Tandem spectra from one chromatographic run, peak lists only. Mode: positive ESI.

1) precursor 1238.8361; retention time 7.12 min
BEGIN PEAKS
283.2014  67
299.1696  46
382.2702  277
383.2738  62
384.2210  56
455.2631  40
467.3233  714
468.3227  254
469.2794  64
524.3441  168
540.3117  115
581.3646  418
582.3651  125
680.4347  550
681.4392  261
682.4420  55
710.4137  41
765.4893  999
766.4907  398
767.4973  74
770.4975  40
772.5287  43
822.5095  329
823.5117  211
935.5945  550
936.6006  250
937.6062  85
1034.7070  50
END PEAKS

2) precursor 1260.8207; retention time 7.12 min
BEGIN PEAKS
270.1885  19
298.3450  31
316.1964  18
366.2218  21
369.2521  20
441.2492  30
453.3022  29
454.3074  35
567.3552  24
608.2738  25
622.0278  19
653.3702  31
666.4025  21
738.4086  30
749.4597  18
751.4816  81
764.5115  18
768.5370  21
769.4102  27
769.4999  24
786.5847  21
808.4932  19
919.5663  26
921.5904  32
1056.6812  24
1136.6488  21
1258.8086  476
1260.8197  999
END PEAKS

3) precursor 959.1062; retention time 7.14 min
BEGIN PEAKS
270.1469  122
282.1797  222
355.1975  474
395.2644  174
440.2472  340
441.2545  94
454.2650  115
468.2804  124
523.3237  185
653.3619  314
667.3800  132
681.3934  146
738.4142  386
739.4182  147
752.4294  209
766.4491  269
767.4504  102
768.4983  999
769.4877  968
770.4912  423
771.4893  112
783.4977  769
784.5001  360
785.5045  119
791.4653  123
851.5023  113
879.5338  95
950.5736  99
END PEAKS

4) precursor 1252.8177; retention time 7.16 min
BEGIN PEAKS
340.2588  39
368.2534  239
369.2571  41
384.2212  37
453.3065  644
454.3103  187
455.2619  89
510.3268  130
540.3139  78
567.3491  366
568.3519  119
587.4028  35
638.4231  35
666.4176  602
667.4208  219
668.4218  53
751.4714  999
752.4727  444
753.4790  95
800.5153  113
801.5167  47
808.4927  352
809.4960  163
810.4962  45
907.5618  578
908.5654  312
909.5685  88
1041.6615  38
END PEAKS

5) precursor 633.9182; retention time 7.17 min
BEGIN PEAKS
129.1065  106
184.1707  218
199.1083  98
212.1665  650
213.1700  93
214.1200  118
242.1513  157
269.1862  999
270.1438  181
270.1912  171
270.2152  127
271.1401  96
282.1833  199
299.1712  333
340.2587  391
346.2576  150
355.1957  136
356.1938  221
356.2244  103
367.2346  150
368.2530  876
369.2597  192
384.2275  128
441.2503  99
441.2815  165
453.3064  377
469.2767  155
568.3854  149
END PEAKS

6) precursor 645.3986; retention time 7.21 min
BEGIN PEAKS
128.0757  83
169.1366  125
197.1305  263
199.1095  699
200.1111  76
229.1570  52
242.1499  213
247.1319  64
270.1461  999
271.1486  176
282.1819  629
283.1852  103
299.1708  80
327.2019  308
355.1968  675
356.1983  157
357.2101  64
367.2674  54
375.2228  47
395.2631  194
396.2665  65
412.2535  210
413.2575  46
468.2777  113
497.3012  57
523.3259  84
525.3406  71
594.3615  77
END PEAKS

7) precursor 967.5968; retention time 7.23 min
BEGIN PEAKS
270.1453  61
282.1814  89
327.2009  25
355.1969  222
356.1964  44
375.2225  56
395.2660  73
440.2499  50
468.2811  150
469.2835  36
523.3253  77
596.3396  38
652.3657  61
653.3670  60
681.3927  208
682.3940  84
738.4177  49
766.4481  316
767.4518  149
768.4498  40
769.4827  999
770.4848  441
771.4857  115
790.4799  42
791.4661  133
792.4667  62
879.5314  118
880.5346  49
END PEAKS

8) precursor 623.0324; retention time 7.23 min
BEGIN PEAKS
184.1710  67
212.1649  334
213.1669  46
270.2165  61
283.2010  420
284.2045  112
287.9454  44
289.9433  71
299.1704  64
331.9534  106
351.9608  82
353.9542  47
354.2737  43
356.1917  56
382.2689  141
393.9683  188
413.9748  122
415.9698  111
455.9870  150
457.9812  67
467.3229  57
475.9931  182
477.9875  332
540.0057  925
541.0085  109
558.0165  386
568.3807  67
623.0317  999
END PEAKS

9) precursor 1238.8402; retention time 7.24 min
BEGIN PEAKS
283.2022  101
382.2695  325
383.2722  59
467.3225  825
468.3257  235
469.2769  80
483.2920  38
524.3448  119
525.3446  41
554.3282  37
581.3674  366
582.3696  121
652.4373  34
680.4357  587
681.4400  234
682.4410  50
765.4894  999
766.4923  454
767.4942  99
772.5210  73
822.5099  409
823.5136  147
824.5197  42
935.5969  534
936.5982  309
937.6028  89
1034.7026  66
1035.7107  41
END PEAKS

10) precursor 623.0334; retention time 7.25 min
BEGIN PEAKS
212.1645  217
283.2013  190
284.2067  55
287.9452  43
289.9435  68
311.9488  37
331.9535  127
351.9604  73
353.9524  40
382.2691  76
393.9723  211
413.9749  146
415.9712  124
455.9879  157
457.9805  62
475.9930  224
477.9881  407
478.9837  43
540.0058  977
541.0080  125
558.0164  313
559.0215  39
568.3832  39
623.0320  999
END PEAKS

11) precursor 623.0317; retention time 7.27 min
BEGIN PEAKS
212.1654  42
283.2011  47
289.9421  46
290.9249  38
331.9537  102
351.9587  67
353.9549  47
393.9703  177
413.9747  96
415.9716  136
455.9855  150
457.9847  62
475.9953  185
477.9884  349
478.9872  46
540.0056  923
541.0105  109
558.0154  331
623.0328  999
END PEAKS

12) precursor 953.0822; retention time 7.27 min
BEGIN PEAKS
270.1434  90
282.1797  113
355.1962  288
356.1979  48
375.2256  60
395.2652  98
440.2499  469
441.2517  110
453.3070  38
481.2938  59
484.3124  60
523.3248  81
568.3124  65
652.3674  51
653.3630  361
654.3635  94
738.4178  439
739.4166  189
740.4185  63
766.4795  70
767.4628  55
768.4982  316
769.4849  999
770.4880  406
771.4908  113
851.5005  131
852.5114  86
938.5343  55
END PEAKS

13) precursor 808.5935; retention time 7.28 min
BEGIN PEAKS
127.1153  98
133.1042  76
144.1046  90
151.1139  80
169.1239  174
184.0743  83
187.1377  109
236.1509  450
478.3531  179
479.3525  77
481.2917  242
494.3492  118
496.3634  983
497.3644  268
512.3574  445
513.3676  142
661.4878  107
662.4733  200
702.5006  174
703.5025  77
754.5654  135
756.5807  756
757.5851  345
758.5834  109
772.5734  999
773.5763  532
774.5823  223
790.5813  171
END PEAKS

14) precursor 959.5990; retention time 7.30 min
BEGIN PEAKS
270.1443  73
282.1811  145
355.1960  239
356.1946  53
375.2222  74
395.2647  95
440.2500  89
468.2812  104
469.2812  38
481.2889  54
523.3249  94
652.3626  54
653.3619  103
681.3923  186
682.3943  57
738.4160  116
739.4189  40
766.4462  294
767.4465  88
768.5065  48
769.4825  999
770.4863  449
771.4843  112
790.4768  51
791.4702  105
851.4938  43
879.5282  57
950.5582  72
END PEAKS

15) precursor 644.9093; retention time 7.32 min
BEGIN PEAKS
129.1056  84
184.1712  193
212.1651  588
213.1683  73
213.1950  41
242.1497  85
268.2238  44
269.1862  957
270.1894  156
286.2383  38
340.2585  353
341.2614  93
346.2577  88
368.2533  999
369.2579  222
370.2571  35
416.2586  36
441.2816  35
453.3065  445
454.3119  98
469.2771  48
521.8356  414
522.3377  221
522.8371  90
538.3482  70
568.3790  62
590.3616  109
591.3633  40
END PEAKS

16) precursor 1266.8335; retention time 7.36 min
BEGIN PEAKS
269.1869  43
368.2532  223
369.2577  39
384.2223  37
453.3062  667
454.3090  171
469.2769  54
510.3289  125
511.3289  48
540.3151  66
567.3494  347
568.3514  104
601.4157  40
666.4183  615
667.4203  229
668.4245  50
751.4713  999
752.4750  416
753.4791  85
808.4936  429
809.4981  160
810.4986  48
814.5295  110
815.5352  49
921.5795  551
922.5807  299
923.5878  76
1055.6752  39
END PEAKS

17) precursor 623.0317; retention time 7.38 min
BEGIN PEAKS
212.1661  43
283.1986  46
289.9420  59
329.9579  42
331.9537  94
351.9572  90
353.9545  47
393.9705  191
395.9645  42
413.9752  163
415.9714  161
455.9858  170
457.9826  51
475.9918  209
477.9864  344
478.9917  37
540.0059  999
541.0070  96
558.0159  291
559.0206  36
623.0320  967
END PEAKS

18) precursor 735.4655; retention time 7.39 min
BEGIN PEAKS
207.1002  174
236.1486  73
263.1241  218
317.2081  76
335.1461  167
335.2180  77
377.1902  103
407.2383  103
423.2338  137
435.2342  106
445.2544  224
447.2330  999
448.2375  221
449.2485  95
461.2504  412
462.2535  116
463.2597  127
474.3771  125
487.2639  161
501.2780  78
519.2557  77
557.3442  130
573.3391  256
575.3538  277
607.3429  525
608.3456  190
647.3782  201
735.4650  184
END PEAKS

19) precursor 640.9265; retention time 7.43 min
BEGIN PEAKS
198.1862  451
199.1883  69
213.1975  81
226.1807  799
227.1848  112
242.1514  116
270.2180  184
271.1437  87
271.1773  89
283.2018  999
284.2046  179
299.1712  311
346.2570  174
354.2730  255
355.2718  116
356.1913  223
367.2324  119
382.2690  724
383.2740  193
384.2253  140
441.2798  196
455.2633  78
467.3210  403
468.3265  114
469.2753  186
568.3807  263
569.3852  87
581.3644  71
END PEAKS

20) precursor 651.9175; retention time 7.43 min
BEGIN PEAKS
198.1871  433
212.1635  123
213.1939  52
214.1193  83
226.1819  953
227.1852  109
242.1532  159
269.1852  106
270.2194  53
277.2137  58
282.1803  58
283.2007  999
284.2057  259
299.1724  72
313.1908  65
340.2578  54
354.2762  299
355.2722  79
356.1997  54
368.2509  114
382.2705  470
383.2687  261
467.3239  221
468.3269  72
529.3342  71
538.3387  53
568.3823  53
590.3685  110
END PEAKS

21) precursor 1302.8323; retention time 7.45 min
BEGIN PEAKS
440.2444  14
453.2955  16
653.3671  15
666.4098  15
680.4318  16
738.4117  18
765.4818  37
792.4939  15
827.5261  15
828.5037  15
844.5433  38
872.5616  35
878.5812  20
879.5596  16
943.6296  13
944.6143  15
957.6178  18
958.6317  21
959.6217  17
985.6378  26
986.6476  27
987.6559  27
988.6627  13
1018.6302  12
1056.6833  18
1137.6592  15
1300.8345  13
1302.8372  999
END PEAKS

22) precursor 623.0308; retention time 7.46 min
BEGIN PEAKS
269.9383  43
287.9501  38
289.9429  71
290.9275  39
291.9386  39
329.9577  41
331.9532  105
351.9584  69
353.9550  43
393.9700  170
413.9758  120
415.9727  125
416.9566  41
455.9849  191
457.9851  55
475.9926  229
477.9890  389
540.0060  999
541.0085  100
558.0157  311
623.0319  888
END PEAKS

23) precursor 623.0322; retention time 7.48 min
BEGIN PEAKS
269.9377  42
289.9446  60
291.9394  40
331.9535  117
351.9596  92
353.9531  64
373.9600  42
391.9750  46
393.9686  237
395.9651  41
413.9752  120
415.9725  130
455.9858  228
457.9835  57
475.9937  240
477.9882  383
478.9901  54
540.0059  976
541.0087  127
558.0167  355
623.0315  999
END PEAKS

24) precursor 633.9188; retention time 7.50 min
BEGIN PEAKS
129.1065  147
184.1705  136
199.1087  161
212.1644  769
213.1698  110
213.1981  126
242.1492  108
269.1863  999
270.1439  328
270.1904  221
270.2159  206
271.1431  132
282.1815  174
299.1708  405
340.2583  387
346.2560  150
355.1975  344
356.1943  179
367.2295  116
368.2528  668
369.2579  268
384.2229  249
441.2787  195
453.3060  227
454.3108  139
469.2785  157
568.3835  208
569.3832  107
END PEAKS

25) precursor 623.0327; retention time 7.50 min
BEGIN PEAKS
125.9966  42
287.9463  43
289.9429  76
290.9267  42
311.9464  58
329.9576  43
331.9523  113
351.9588  83
353.9563  47
373.9615  50
393.9698  223
395.9662  38
413.9753  124
415.9717  112
455.9877  199
457.9820  63
475.9936  239
477.9886  388
478.9886  47
540.0053  999
541.0090  94
558.0166  309
623.0322  958
END PEAKS

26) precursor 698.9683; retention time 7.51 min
BEGIN PEAKS
127.1153  57
129.1058  78
184.1711  133
199.1819  63
212.1651  398
242.1507  88
256.2024  239
268.2274  56
269.1859  670
270.1893  102
286.2368  133
299.1715  173
340.2589  345
341.2564  87
356.1927  158
368.2533  999
369.2561  237
370.2077  76
427.2639  130
453.3062  653
454.3112  190
455.2602  246
490.3720  85
540.3135  66
554.3657  507
555.3679  157
567.3493  93
639.4200  94
END PEAKS

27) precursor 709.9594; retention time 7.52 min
BEGIN PEAKS
129.1048  93
151.1135  54
184.1713  185
199.1824  43
212.1652  439
213.1675  81
242.1520  85
256.2034  39
269.1855  813
270.1905  158
286.2385  70
340.2576  372
341.2632  117
355.1921  40
368.2531  999
369.2547  266
453.3064  640
454.3068  170
455.2610  52
514.8256  257
515.3254  210
515.8261  71
554.3676  50
567.3467  74
569.3850  40
576.3472  52
668.4404  101
669.4555  51
END PEAKS

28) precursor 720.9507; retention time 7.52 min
BEGIN PEAKS
184.0764  167
184.1713  60
212.1643  103
227.1244  54
269.1854  210
270.1460  65
270.1876  55
299.1691  81
340.2594  104
341.2516  52
342.1786  58
355.1971  130
368.2531  339
369.2582  62
413.2505  313
414.2511  93
440.2515  58
453.3089  243
454.3113  69
455.2610  62
525.8148  71
577.5270  52
591.3488  72
618.8835  92
619.3771  53
687.4771  60
718.4448  56
720.9524  999
END PEAKS

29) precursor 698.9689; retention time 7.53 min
BEGIN PEAKS
129.1055  132
184.1719  159
212.1659  539
242.1507  146
256.2032  289
268.2267  97
269.1863  735
270.1897  133
286.2368  168
299.1711  220
340.2581  420
341.2597  133
353.2170  90
356.1919  168
368.2534  999
369.2562  236
370.2072  106
427.2682  197
453.3061  699
454.3074  228
455.2593  275
554.3657  522
555.3688  219
567.3476  98
639.4191  143
659.2858  343
660.2897  103
697.4485  116
END PEAKS

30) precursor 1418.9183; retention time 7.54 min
BEGIN PEAKS
151.1181  20
184.0749  102
233.0536  22
247.1588  22
314.2014  20
439.2872  22
440.2478  26
606.5610  22
652.3870  26
666.4600  26
708.5323  23
721.4702  23
722.4841  34
737.4705  25
738.4127  22
740.4926  19
751.4619  27
769.4886  23
780.5217  19
784.5615  24
785.5685  19
786.5948  22
788.6075  25
809.5077  34
855.5581  38
907.5723  22
1416.9337  21
1418.9200  999
END PEAKS

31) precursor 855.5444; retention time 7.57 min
BEGIN PEAKS
127.1178  37
184.0716  58
209.1169  89
269.1355  65
297.1646  73
393.2274  48
395.2408  225
396.2464  37
421.2559  59
455.2620  158
456.2668  38
481.2755  80
482.2762  40
483.2910  292
484.2914  43
581.3687  155
582.3668  70
607.3814  84
609.3990  118
610.4009  40
641.3876  57
667.4066  68
668.3975  46
669.4199  120
670.4155  51
795.5178  38
853.5287  490
855.5463  999
END PEAKS

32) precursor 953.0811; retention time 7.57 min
BEGIN PEAKS
169.1233  53
187.1348  134
270.1469  139
282.1830  139
355.1960  442
356.1978  75
368.2508  66
395.2638  89
399.2573  54
440.2498  564
441.2547  119
453.3031  55
523.3196  96
568.3121  82
652.3664  54
653.3657  352
654.3699  164
697.4219  56
738.4163  500
739.4158  224
766.4847  180
767.4796  130
768.4971  319
769.4868  999
770.4857  319
771.4869  135
851.5038  162
852.4959  63
END PEAKS

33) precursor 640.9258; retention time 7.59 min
BEGIN PEAKS
143.1221  107
184.1730  84
198.1842  103
200.1053  90
212.1644  454
213.1695  86
214.1212  93
269.1859  177
270.2182  113
271.1389  86
283.2023  999
284.2024  108
299.1678  155
354.2791  114
355.1930  78
356.1932  164
367.2361  81
368.2520  195
382.2365  95
382.2711  605
383.2691  105
384.2253  236
441.2834  140
467.3283  258
469.2738  144
568.3785  174
569.3923  77
581.2521  81
END PEAKS

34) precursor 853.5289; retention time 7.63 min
BEGIN PEAKS
109.1061  52
123.1204  33
127.1167  111
151.1162  45
169.1232  118
170.1285  26
187.1345  71
209.1178  108
295.1517  134
297.1660  46
355.2503  22
395.2391  428
396.2409  111
455.2550  33
481.2772  308
482.2762  93
483.2888  236
484.2878  43
581.2789  22
581.3637  417
582.3706  113
609.3967  23
667.4002  142
668.4048  57
669.4157  141
670.4168  26
767.4864  98
853.5305  999
END PEAKS

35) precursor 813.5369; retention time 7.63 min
BEGIN PEAKS
105.0746  40
107.0899  62
109.1060  556
110.1105  54
123.1211  194
124.1234  43
127.1151  725
128.1185  41
133.1050  386
151.1150  730
152.1180  42
169.1245  999
170.1288  74
184.0752  370
187.1348  542
188.1353  45
197.1546  47
269.1408  38
269.1857  71
337.2354  81
355.2552  37
368.2536  44
453.3032  37
455.2626  50
498.3809  43
563.3553  38
809.5057  74
810.5060  44
END PEAKS

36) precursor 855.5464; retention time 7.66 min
BEGIN PEAKS
125.1037  38
184.0711  39
199.1076  36
212.1624  64
269.1856  37
270.1457  39
297.1329  38
297.1683  41
312.3605  46
355.2006  64
368.2528  58
395.2359  242
396.2502  73
455.2610  67
481.2768  82
483.2939  194
581.3623  303
582.3650  87
583.3787  52
609.3923  42
667.4001  76
669.4183  125
670.4346  36
671.4304  35
767.4828  36
768.4952  43
853.5322  221
855.5468  999
END PEAKS

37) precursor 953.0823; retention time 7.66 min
BEGIN PEAKS
270.1458  168
282.1823  244
355.1974  691
356.2009  116
368.2542  74
395.2610  189
399.2560  98
440.2490  970
441.2543  222
453.3069  109
484.3097  98
523.3211  120
568.3085  129
652.3665  77
653.3615  609
654.3643  268
697.4285  94
738.4150  663
739.4215  257
740.4246  76
766.4828  209
767.4699  506
768.4949  479
769.4853  999
770.4881  395
771.4871  115
851.5002  208
852.5096  124
END PEAKS

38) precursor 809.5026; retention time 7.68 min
BEGIN PEAKS
169.1249  21
170.1288  7
184.0744  17
191.1045  10
209.1163  25
269.1360  73
270.1409  8
279.1206  9
377.2289  58
378.2332  12
395.2393  101
396.2450  18
455.2602  195
456.2631  46
457.2646  9
465.2473  13
545.3436  12
563.3548  173
564.3591  55
565.3602  13
581.3642  20
582.3679  7
641.3875  126
642.3895  44
643.3927  9
749.4818  40
750.4861  18
809.5022  999
END PEAKS

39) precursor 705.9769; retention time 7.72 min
BEGIN PEAKS
127.1156  63
129.1039  60
184.1710  143
212.1653  394
213.1983  64
242.1503  80
269.1856  667
270.2165  258
286.2356  114
299.1699  161
340.2592  289
341.2611  88
355.2695  66
356.1906  169
367.2323  65
368.2533  999
369.2566  249
384.2226  111
441.2412  62
441.2806  138
453.3068  700
454.3097  196
469.2747  212
490.3705  77
567.3444  85
568.3831  470
569.3820  166
653.4352  92
END PEAKS

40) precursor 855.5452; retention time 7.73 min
BEGIN PEAKS
127.1158  10
187.1351  7
209.1158  26
297.1318  9
297.1671  49
298.1706  9
395.2391  134
396.2425  32
423.2706  9
455.2603  10
483.2917  180
484.2952  50
485.2985  8
581.3649  125
582.3684  41
583.3718  9
609.3972  12
669.4177  92
670.4215  32
671.4232  7
767.4916  24
768.4951  11
855.5464  999
END PEAKS

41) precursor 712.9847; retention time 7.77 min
BEGIN PEAKS
198.1862  309
213.1969  68
226.1809  688
227.1843  99
242.1498  110
268.2278  66
270.2169  246
283.2010  829
284.2048  141
286.2370  146
299.1707  187
354.2745  273
355.2748  103
356.1923  167
382.2684  999
383.2708  216
384.2232  90
441.2798  160
467.3214  739
468.3243  239
469.2757  250
470.2777  70
490.3716  126
568.3813  547
569.3839  160
581.3651  89
653.4323  148
680.4351  72
END PEAKS

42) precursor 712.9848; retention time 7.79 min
BEGIN PEAKS
198.1861  420
213.1976  102
226.1805  738
242.1501  176
268.2265  109
269.1837  109
270.2182  268
283.1548  101
283.2016  886
284.2029  176
286.2378  178
299.1691  184
313.2726  154
354.2751  362
355.2761  103
356.1912  206
368.2511  132
382.2689  999
383.2732  279
384.2237  149
441.2803  195
467.3208  681
468.3228  242
469.2770  258
490.3737  130
568.3804  467
569.3821  191
653.4327  118
END PEAKS

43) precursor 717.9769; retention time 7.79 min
BEGIN PEAKS
129.1062  84
184.1706  90
212.1658  309
242.1498  89
256.2013  74
268.2272  160
269.1854  569
270.1898  89
270.2182  165
286.2377  95
299.1699  136
340.2591  315
341.2641  70
356.1913  125
368.2529  999
369.2550  231
384.2222  67
427.2636  70
453.3052  792
454.3094  159
455.2620  124
469.2784  72
510.3254  79
514.3741  94
554.3649  158
567.3505  128
568.3774  96
666.4199  115
END PEAKS

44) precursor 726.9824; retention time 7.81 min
BEGIN PEAKS
129.1058  68
169.1240  56
184.1711  106
212.1657  341
242.1507  86
269.1862  606
270.1909  102
270.2169  154
286.2375  103
299.1713  122
340.2576  303
341.2609  77
356.1917  129
368.2532  999
369.2566  228
384.2245  82
441.2811  131
453.3059  769
454.3092  196
469.2765  190
532.3834  201
533.3872  63
567.3494  95
568.3802  380
569.3829  118
653.4349  70
666.4168  85
702.4916  51
END PEAKS

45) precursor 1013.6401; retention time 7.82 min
BEGIN PEAKS
109.1069  6
127.1157  16
151.1146  9
169.1250  14
187.1345  26
188.1400  6
227.1273  6
395.2387  22
396.2430  6
437.2500  8
563.3550  22
564.3586  9
581.3666  14
623.3740  17
624.3777  7
641.3868  94
642.3908  31
643.3943  8
767.4946  22
768.4957  10
809.5024  18
810.5071  9
827.5155  36
828.5179  17
953.6233  11
954.6290  7
1013.6431  999
END PEAKS

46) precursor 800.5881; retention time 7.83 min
BEGIN PEAKS
144.1045  69
236.1498  420
332.1693  64
390.2492  66
456.3686  182
474.3774  999
475.3818  297
492.3331  97
510.3416  140
528.3890  82
628.4780  282
629.4821  118
640.4808  139
650.4987  61
654.4934  78
666.4936  200
667.4983  94
730.5627  169
731.5660  121
732.5781  536
733.5812  257
734.5842  64
748.5733  529
749.5791  425
750.5828  148
766.5845  130
767.5851  69
800.5894  72
END PEAKS

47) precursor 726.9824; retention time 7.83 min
BEGIN PEAKS
129.1056  82
184.0743  149
184.1707  116
212.1657  370
242.1495  132
268.2271  75
269.1858  713
270.1907  115
270.2173  176
275.2360  101
286.2378  118
299.1709  131
340.2581  277
341.2617  97
356.1920  151
368.2529  999
369.2569  243
384.2231  92
441.2799  153
453.3063  655
454.3094  146
469.2782  179
526.4611  83
532.3837  179
567.3504  116
568.3810  383
569.3849  86
589.5528  120
END PEAKS

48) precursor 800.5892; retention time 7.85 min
BEGIN PEAKS
144.1052  87
236.1501  482
402.2487  66
416.2636  94
456.3676  191
474.3780  999
475.3817  272
510.3418  113
528.3875  94
628.4788  211
629.4806  85
638.4999  150
640.4785  503
641.4828  194
654.4944  254
655.4984  103
656.4755  112
666.4935  124
730.5640  90
731.5677  72
732.5776  422
733.5814  204
748.5731  490
749.5777  355
750.5793  115
766.5830  132
767.5858  69
800.5899  193
END PEAKS

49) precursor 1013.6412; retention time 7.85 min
BEGIN PEAKS
109.1058  7
127.1152  15
151.1146  6
169.1252  19
187.1348  26
188.1387  9
227.1278  8
355.1974  8
395.2412  30
437.2496  8
563.3546  28
564.3600  9
581.3665  17
623.3751  17
641.3867  106
642.3929  38
643.3930  9
767.4924  26
768.4958  13
809.5087  18
810.5074  13
827.5160  34
828.5244  20
829.5229  6
953.6311  9
954.6176  6
1011.6287  11
1013.6415  999
END PEAKS

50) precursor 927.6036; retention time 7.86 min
BEGIN PEAKS
109.1062  24
169.1235  90
187.1348  54
209.1177  34
212.1655  20
270.1920  25
355.1981  66
356.2054  20
368.2555  44
369.2243  62
395.2384  194
396.2485  59
440.2529  29
453.3061  30
465.2926  97
466.3080  23
483.2551  21
555.2885  22
555.3500  165
556.3535  66
581.3640  157
582.3676  68
653.3456  28
741.4770  105
742.4933  50
767.4970  57
768.4904  48
927.6044  999
END PEAKS

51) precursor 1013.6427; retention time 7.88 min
BEGIN PEAKS
109.1071  7
127.1187  16
151.1125  12
169.1233  30
187.1344  28
337.2361  7
355.1947  8
395.2403  32
413.2489  12
437.2455  8
440.2498  10
455.2621  28
563.3572  13
581.3661  62
582.3661  21
623.3712  14
641.3874  74
642.3886  31
738.4210  7
767.4892  41
768.5019  17
809.5007  17
827.5129  33
828.5258  17
953.6175  12
954.6268  7
1011.6340  22
1013.6401  999
END PEAKS

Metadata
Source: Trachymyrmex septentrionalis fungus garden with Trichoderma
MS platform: impact
Extract: dichloromethane-methanol 2:1
Treatment: Trichoderma sp. JKS1879
Material: fungus garden
Project: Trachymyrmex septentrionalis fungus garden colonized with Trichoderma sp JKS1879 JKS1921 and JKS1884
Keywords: Fungus garden, Trichoderma
